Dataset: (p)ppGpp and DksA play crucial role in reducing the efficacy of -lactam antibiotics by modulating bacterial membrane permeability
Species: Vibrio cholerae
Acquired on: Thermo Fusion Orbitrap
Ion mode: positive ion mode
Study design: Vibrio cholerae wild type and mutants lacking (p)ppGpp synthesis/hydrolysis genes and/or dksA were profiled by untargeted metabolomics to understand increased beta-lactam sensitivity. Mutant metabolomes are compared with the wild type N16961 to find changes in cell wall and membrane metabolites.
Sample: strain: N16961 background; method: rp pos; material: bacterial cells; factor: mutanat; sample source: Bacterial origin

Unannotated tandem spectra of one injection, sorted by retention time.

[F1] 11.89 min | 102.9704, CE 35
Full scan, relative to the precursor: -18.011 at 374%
strong (>30%): 57.3996 95.0897 61.6244 77.7944

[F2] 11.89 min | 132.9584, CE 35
strong (>30%): 86.9932 105.0038 68.9825 119.0194
medium (5-30%): 73.0653 101.0087 91.0243 123.0140
weak (<5%): 104.8469 69.0703 77.0084 98.0328

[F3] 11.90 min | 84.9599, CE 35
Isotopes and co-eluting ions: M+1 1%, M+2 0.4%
strong (>30%): 56.9650 64.5514 52.0946 66.7309 82.5637 54.2348 69.9505 61.1717 54.8465 55.5481

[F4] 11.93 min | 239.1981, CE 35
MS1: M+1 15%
strong (>30%): 239.1990
medium (5-30%): 84.9601 95.9479 81.0703 208.7806

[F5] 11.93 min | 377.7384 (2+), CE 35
strong (>30%): 475.2152 457.2045
medium (5-30%): 136.9317 210.9687 476.2184 154.9423 192.9581 458.2081 321.2113 447.1839 172.9530 489.2310 429.1725 197.9846 228.9793 339.2220 401.1776
weak (<5%): 179.9739 575.5054 319.1955 711.4291 293.1802

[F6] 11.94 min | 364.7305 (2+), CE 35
strong (>30%): 449.1997 136.9317 210.9688 154.9423 685.4149
medium (5-30%): 192.9579 431.1887 447.1837 172.9528 450.2044 429.1728 228.9796 686.4202 311.1902 448.1869 393.1727 293.1805 432.1913 375.1623 224.9840 463.2182
weak (<5%): 430.1757

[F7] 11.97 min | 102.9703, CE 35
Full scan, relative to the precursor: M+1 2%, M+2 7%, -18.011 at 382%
strong (>30%): 74.0604 55.9373 80.9397

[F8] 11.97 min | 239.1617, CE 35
strong (>30%): 239.1627
medium (5-30%): 84.9599 81.0706

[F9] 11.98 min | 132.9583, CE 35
strong (>30%): 86.9931 105.0037 68.9825 119.0194
medium (5-30%): 73.0650 101.0086 91.0244
weak (<5%): 105.0702 123.0142 63.9841 60.9538 53.0347

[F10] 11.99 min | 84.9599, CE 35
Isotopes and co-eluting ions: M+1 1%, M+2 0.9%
strong (>30%): 56.9651 70.4028 73.4209 53.8461 63.2583 72.1851 83.3144 72.1207 59.5310 53.8342 57.5768 59.7008 71.7930

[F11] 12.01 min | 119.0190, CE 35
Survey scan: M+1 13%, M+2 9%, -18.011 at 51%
strong (>30%): 87.0807 109.4246 99.7695 85.3716 58.0280 54.3642 58.2629 75.1833

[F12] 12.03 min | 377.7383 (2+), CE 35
strong (>30%): 475.2151 457.2045
medium (5-30%): 136.9317 476.2193 210.9687 154.9422 192.9584 321.2112 458.2077 447.1852 339.2212 197.9846 429.1750 489.2325 228.9800 401.1781 172.9526
weak (<5%): 173.5459 575.5040 62.1870 168.9576 78.2151

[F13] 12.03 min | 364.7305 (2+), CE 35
strong (>30%): 449.1985 136.9316 210.9685 154.9424 431.1890 685.4133
medium (5-30%): 447.1838 192.9581 450.2037 172.9530 686.4185 429.1735 301.1700 228.9788 639.3611 203.0532 414.6253 97.4061 54.4058 98.9385 106.5253 55.9645

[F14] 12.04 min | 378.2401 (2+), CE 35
strong (>30%): 475.2152 457.2045
medium (5-30%): 136.9317 154.9422 210.9684 476.2182 192.9581 321.2114 172.9527 447.1835 458.2081 179.9736 489.2302 228.9793 197.9844
weak (<5%): 401.1796 429.1726 711.4265 477.2236 165.8075 84.4600 339.2210

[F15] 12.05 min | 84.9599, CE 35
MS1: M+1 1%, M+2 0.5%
strong (>30%): 64.0651 56.9650 53.0047 77.8995

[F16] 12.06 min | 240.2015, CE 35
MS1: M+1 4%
strong (>30%): 240.2030 115.8521 187.0790 160.1186 73.0232

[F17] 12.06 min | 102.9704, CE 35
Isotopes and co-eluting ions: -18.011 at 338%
strong (>30%): 56.9651 72.5033 74.5475 72.6551 66.1221 50.7195 55.2649

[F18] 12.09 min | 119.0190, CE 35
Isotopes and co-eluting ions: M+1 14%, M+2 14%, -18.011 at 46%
strong (>30%): 95.3985 87.0807 77.6617 63.1182 67.5096 91.5691 65.9073 76.5692 114.2074

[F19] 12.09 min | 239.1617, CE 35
strong (>30%): 239.1626
medium (5-30%): 84.9600 80.9164 88.9533 196.9433 104.9220 73.0471 80.0996 193.0447 168.7940

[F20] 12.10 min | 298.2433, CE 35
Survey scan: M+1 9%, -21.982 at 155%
strong (>30%): 298.2444
medium (5-30%): 84.9601
weak (<5%): 234.1308 254.7776 231.2621

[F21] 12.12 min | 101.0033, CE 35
strong (>30%): 59.0496 55.0545
medium (5-30%): 59.0105 57.9866

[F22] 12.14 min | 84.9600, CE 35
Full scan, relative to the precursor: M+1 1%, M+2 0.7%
strong (>30%): 56.9651 58.5635 78.8890 61.3395 70.4991 62.4992 64.8432

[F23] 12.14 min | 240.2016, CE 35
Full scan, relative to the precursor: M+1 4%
strong (>30%): 173.5356 240.2024 59.7440
medium (5-30%): 54.6577 55.4587 193.4273 87.3084 71.6133 110.0563 100.8376 108.7587 66.7530 84.8151

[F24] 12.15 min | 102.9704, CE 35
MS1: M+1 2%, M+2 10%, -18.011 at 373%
strong (>30%): 90.1186 58.2128 94.1590 67.1098 64.3968 81.8949 52.1094 61.6882 51.4245

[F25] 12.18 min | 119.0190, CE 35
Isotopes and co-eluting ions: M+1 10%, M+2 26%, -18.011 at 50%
strong (>30%): 65.1610 79.2966 56.3062 62.5356

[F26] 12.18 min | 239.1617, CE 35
strong (>30%): 239.1625
medium (5-30%): 84.9600 189.9653 188.9855 72.0222 50.9962 97.9115

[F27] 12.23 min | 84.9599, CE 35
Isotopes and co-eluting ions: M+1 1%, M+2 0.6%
strong (>30%): 56.9652 50.0443 71.2023 50.1967

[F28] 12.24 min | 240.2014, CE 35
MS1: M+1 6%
strong (>30%): 240.2019 92.1023 56.9027 68.9894

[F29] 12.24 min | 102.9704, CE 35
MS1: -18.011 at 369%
strong (>30%): 56.7097 62.4488 57.7747

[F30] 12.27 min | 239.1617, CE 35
strong (>30%): 239.1628
medium (5-30%): 86.9683 174.1305 60.0075 127.9922

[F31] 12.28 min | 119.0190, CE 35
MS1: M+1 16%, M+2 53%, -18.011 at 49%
strong (>30%): 60.3305 67.1477 88.5835 73.0845

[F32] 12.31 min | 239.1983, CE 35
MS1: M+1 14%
strong (>30%): 239.1992
medium (5-30%): 127.8908 121.8505
weak (<5%): 107.1365 95.0858

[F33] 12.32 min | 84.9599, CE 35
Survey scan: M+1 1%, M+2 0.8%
strong (>30%): 78.1874 76.6879 55.1219 63.9430 67.7933 75.1113

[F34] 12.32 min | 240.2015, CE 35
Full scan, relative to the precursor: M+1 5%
strong (>30%): 240.2023 73.9276 185.8990

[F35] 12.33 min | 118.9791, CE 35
strong (>30%): 108.0238 71.0104 72.0448 94.0537

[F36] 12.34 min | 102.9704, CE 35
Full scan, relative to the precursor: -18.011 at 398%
strong (>30%): 63.6463 54.7904 69.2760 74.0604 61.4260 57.9135

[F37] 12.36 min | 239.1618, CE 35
strong (>30%): 239.1628
medium (5-30%): 81.0702 86.8781 165.9436 100.0852

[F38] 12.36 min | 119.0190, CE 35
strong (>30%): 50.2509 83.0678 105.0036 68.4099 68.1555 98.1905 73.5184 60.3671

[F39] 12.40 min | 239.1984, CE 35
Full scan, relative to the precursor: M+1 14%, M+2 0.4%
strong (>30%): 239.1990
medium (5-30%): 95.0857 129.0825 212.1008
weak (<5%): 209.0510

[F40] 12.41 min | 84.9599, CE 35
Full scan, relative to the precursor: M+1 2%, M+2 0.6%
strong (>30%): 56.9650 65.0015 75.9685 53.0193

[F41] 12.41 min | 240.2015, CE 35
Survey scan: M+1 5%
strong (>30%): 240.2023 142.9443 61.9745 215.0518

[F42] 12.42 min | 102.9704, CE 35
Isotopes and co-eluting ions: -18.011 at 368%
strong (>30%): 56.0497 52.2899 84.5480 53.6030 83.8085 52.8817 52.2885

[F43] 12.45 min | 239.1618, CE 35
strong (>30%): 239.1628
medium (5-30%): 82.2424 206.5723 173.5338 64.2486 132.2323 112.7913 56.2899 61.5483 106.2410 50.3908 141.5236 144.3471

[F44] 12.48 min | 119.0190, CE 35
strong (>30%): 97.6382 80.8066 56.5528 78.0598 113.1871 69.2153

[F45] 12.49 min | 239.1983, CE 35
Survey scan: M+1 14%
strong (>30%): 239.1991
medium (5-30%): 81.0702 71.0494

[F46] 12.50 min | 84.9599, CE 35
strong (>30%): 60.9068

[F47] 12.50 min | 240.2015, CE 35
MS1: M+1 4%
strong (>30%): 240.2018 105.5897 102.2992 209.0730 52.9938 61.5046 119.7989 62.6793

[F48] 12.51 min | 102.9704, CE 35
strong (>30%): 74.0602 59.0661 58.9693

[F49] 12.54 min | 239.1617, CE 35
strong (>30%): 239.1627
medium (5-30%): 94.8951 57.0701 157.9674 165.9728 59.9834

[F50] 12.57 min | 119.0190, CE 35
strong (>30%): 71.6975 64.2885 107.6307 69.3602 76.4367 77.9124 51.9082 84.2343 66.6037

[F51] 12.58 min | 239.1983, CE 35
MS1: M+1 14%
strong (>30%): 239.1991
medium (5-30%): 179.1804 161.9468 71.0494 177.9080

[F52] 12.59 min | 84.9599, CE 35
strong (>30%): 56.9650 61.3664 75.9201

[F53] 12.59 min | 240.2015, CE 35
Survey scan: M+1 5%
strong (>30%): 240.2012 77.0254 135.9291 100.9545

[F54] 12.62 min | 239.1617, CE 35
strong (>30%): 239.1629
medium (5-30%): 81.0702 57.0702 114.0366 94.1208 73.0467 101.8951 163.9865

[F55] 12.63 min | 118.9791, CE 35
strong (>30%): 72.0810 105.2537 63.0080 103.4574 86.4614 64.1921 56.6223 58.9178 59.3699

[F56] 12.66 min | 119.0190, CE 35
strong (>30%): 67.2655 112.2980 50.1346

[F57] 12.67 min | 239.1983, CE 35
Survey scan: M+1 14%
strong (>30%): 239.1991
medium (5-30%): 81.0700 195.9529 68.0345

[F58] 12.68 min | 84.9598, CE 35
strong (>30%): 56.9651 63.6117 70.1402 53.8479 60.5072 52.9291 61.4394

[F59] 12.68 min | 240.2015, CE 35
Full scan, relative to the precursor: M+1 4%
strong (>30%): 240.2029 143.1211 90.9246 178.0682 90.0242

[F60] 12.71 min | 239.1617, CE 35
strong (>30%): 239.1624
medium (5-30%): 230.9039 178.8741 52.9537 80.0036
